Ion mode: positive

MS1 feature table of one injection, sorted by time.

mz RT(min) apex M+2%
304.979 17.61 1.7e1 -
685.444 17.62 4.2e1 -
445.312 17.62 3.9e1 -
629.571 17.62 3.6e1 -
313.233 17.62 3.0e1 -
535.482 17.62 2.7e1 -
775.578 17.62 2.0e1 -
112.086 17.62 1.9e1 -
136.020 17.62 1.1e1 -
695.725 17.62 1.0e1 -
612.513 17.63 2.2e1 -
574.529 17.64 4.5e1 -
362.920 17.64 2.5e1 -
570.583 17.64 2.3e1 -
712.649 17.64 2.2e1 -
135.002 17.64 1.2e1 -
554.548 17.65 4.5e1 -
751.510 17.65 4.3e1 -
665.664 17.65 3.5e1 -
545.481 17.65 2.0e1 -
500.511 17.65 1.4e1 -
569.454 17.65 1.2e1 -
690.672 17.66 5.0e1 -
557.465 17.66 2.9e1 -
689.655 17.66 2.7e1 -
543.442 17.66 2.1e1 -
617.572 17.67 4.9e1 -
677.663 17.67 3.5e1 -
559.481 17.67 3.3e1 -
495.463 17.67 1.7e1 -
700.664 17.67 4.2e1 -
357.263 17.67 3.5e1 -
559.494 17.67 2.9e1 -
535.493 17.67 2.7e1 -
611.512 17.67 2.6e1 -
695.500 17.67 2.5e1 -
765.534 17.67 1.3e1 -
799.168 17.67 1.1e1 -
637.621 17.68 4.6e1 -
357.254 17.68 4.1e1 -
473.355 17.68 1.9e1 -
498.494 17.68 1.7e1 -
775.600 17.68 1.1e1 -
575.523 17.69 4.1e1 -
339.345 17.69 2.0e1 -
281.938 17.69 1.8e1 -
505.434 17.69 1.7e1 -
702.685 17.70 4.5e1 -
631.589 17.70 4.2e1 -
629.559 17.70 4.1e1 -
591.541 17.71 4.9e1 -
640.663 17.71 2.4e1 -
678.680 17.72 4.8e1 -
614.554 17.72 4.8e1 -
534.495 17.72 4.3e1 -
670.612 17.72 3.9e1 -
685.435 17.72 3.7e1 -
712.663 17.72 2.6e1 -
699.610 17.72 2.5e1 -
536.506 17.72 4.9e1 -
623.625 17.72 4.5e1 -
539.527 17.72 3.3e1 -
661.631 17.72 3.3e1 -
597.605 17.72 3.3e1 -
567.555 17.73 4.7e1 -
652.669 17.73 4.3e1 -
560.510 17.73 3.5e1 -
542.557 17.73 2.9e1 -
709.489 17.73 2.5e1 -
726.659 17.73 2.3e1 -
556.448 17.73 2.2e1 -
102.125 17.73 1.2e1 -
190.979 17.73 9.1e0 -
607.577 17.74 4.9e1 -
704.676 17.74 4.6e1 -
526.524 17.74 4.4e1 -
226.957 17.74 3.4e1 -
521.471 17.74 3.4e1 -
585.502 17.74 3.4e1 -
535.489 17.74 3.3e1 -
445.313 17.74 3.1e1 -
654.601 17.74 3.1e1 -
547.506 17.74 2.7e1 -
635.615 17.75 4.5e1 -
684.631 17.75 3.0e1 -
385.297 17.75 2.8e1 -
557.462 17.75 2.3e1 -
478.428 17.75 1.7e1 -
504.442 17.75 1.6e1 -
672.630 17.76 3.7e1 -
401.284 17.76 3.6e1 -
772.687 17.76 1.5e1 -
600.528 17.77 4.2e1 -
522.500 17.77 4.1e1 -
615.537 17.77 4.1e1 -
401.290 17.77 3.9e1 -
704.698 17.77 3.1e1 -
675.665 17.77 3.1e1 -
575.518 17.78 4.9e1 -
561.500 17.78 4.1e1 -
